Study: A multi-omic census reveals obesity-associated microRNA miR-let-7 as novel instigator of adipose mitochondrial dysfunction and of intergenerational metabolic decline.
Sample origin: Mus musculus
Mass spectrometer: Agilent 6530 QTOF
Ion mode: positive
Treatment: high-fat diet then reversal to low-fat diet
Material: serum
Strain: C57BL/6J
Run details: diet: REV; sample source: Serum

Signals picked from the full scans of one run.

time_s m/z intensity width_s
345 342.168 1.1e3 4
345 421.254 8.2e2 4
346 302.212 1.2e3 2
346 185.118 9.5e2 3
346 156.043 7.0e2 4
346 141.958 2.6e3 42
346 432.223 1.2e3 2
346 328.319 1.0e3 2
346 437.181 8.0e2 3
346 373.271 2.4e3 2
346 476.245 6.9e2 2
347 377.232 8.0e2 3
347 272.259 6.8e2 2
348 200.237 1.9e3 2
348 263.124 7.2e2 4
349 125.986 1.3e3 20
349 464.289 9.5e2 3
350 182.984 1.8e3 27
350 100.156 7.5e2 10
350 464.283 1.0e3 5
350 121.139 1.6e3 11
350 228.158 1.5e3 2
351 89.507 1.7e3 8
351 118.086 1.4e3 45
351 167.012 6.9e2 11
351 272.258 2.3e3 2
351 257.174 1.4e3 2
351 249.111 1.0e3 5
351 327.103 9.5e2 2
351 276.161 1.8e3 5
351 136.050 9.2e2 5
352 214.252 2.3e3 2
352 389.268 2.1e3 2
352 353.246 1.8e3 2
352 371.257 9.0e2 2
352 366.169 7.9e2 2
352 355.260 1.8e3 3
353 381.187 1.3e3 6
353 420.309 9.7e2 2
353 242.284 9.6e2 2
353 381.246 2.5e3 3
353 320.187 1.2e3 1
353 299.112 9.0e2 2
354 182.985 1.3e3 5
354 271.155 1.1e3 12
354 227.128 9.2e2 6
355 298.275 8.0e2 2
355 451.191 1.3e3 4
355 515.145 8.7e2 3
356 352.224 2.6e3 3
356 451.198 1.0e3 5
356 471.179 7.8e2 4
356 136.048 8.1e2 6
357 143.035 9.5e2 3
357 106.086 9.4e2 21
357 353.218 9.0e2 3
357 943.989 1.2e3 6
357 199.167 1.2e3 3
358 98.983 1.1e3 3
358 274.144 3.2e3 3
358 274.195 1.6e3 2
358 219.137 1.3e3 2
358 575.146 1.3e3 4
358 537.190 1.0e3 3
359 213.146 1.9e3 3
359 240.159 1.6e3 3
359 376.230 9.4e2 6
359 317.197 1.4e3 2
359 515.205 1.4e3 3
359 536.311 8.1e2 1
360 492.280 1.5e3 2
360 121.140 1.5e3 4
360 302.139 1.4e3 3
360 272.183 1.2e3 3
360 448.254 2.3e3 2
360 223.097 1.2e3 3
360 619.162 8.1e2 2
360 158.964 7.4e2 6
361 332.207 1.1e3 5
361 149.025 7.0e2 3
361 583.253 2.0e3 2
361 182.984 1.3e3 6
361 368.208 1.1e3 3
361 409.185 1.1e3 1
361 365.160 2.4e3 2
361 223.168 1.6e3 2
361 258.279 1.0e3 2
362 133.099 9.0e2 2
362 321.133 3.7e3 2
362 263.130 3.6e3 2
362 619.170 1.9e3 3
362 581.213 1.4e3 4
362 318.299 9.3e2 4
362 250.178 2.9e3 5
362 228.194 2.6e3 4
362 559.220 1.6e3 2
362 223.989 8.1e2 12
363 228.197 2.8e3 3
363 277.110 2.7e3 3
363 136.051 7.4e2 4
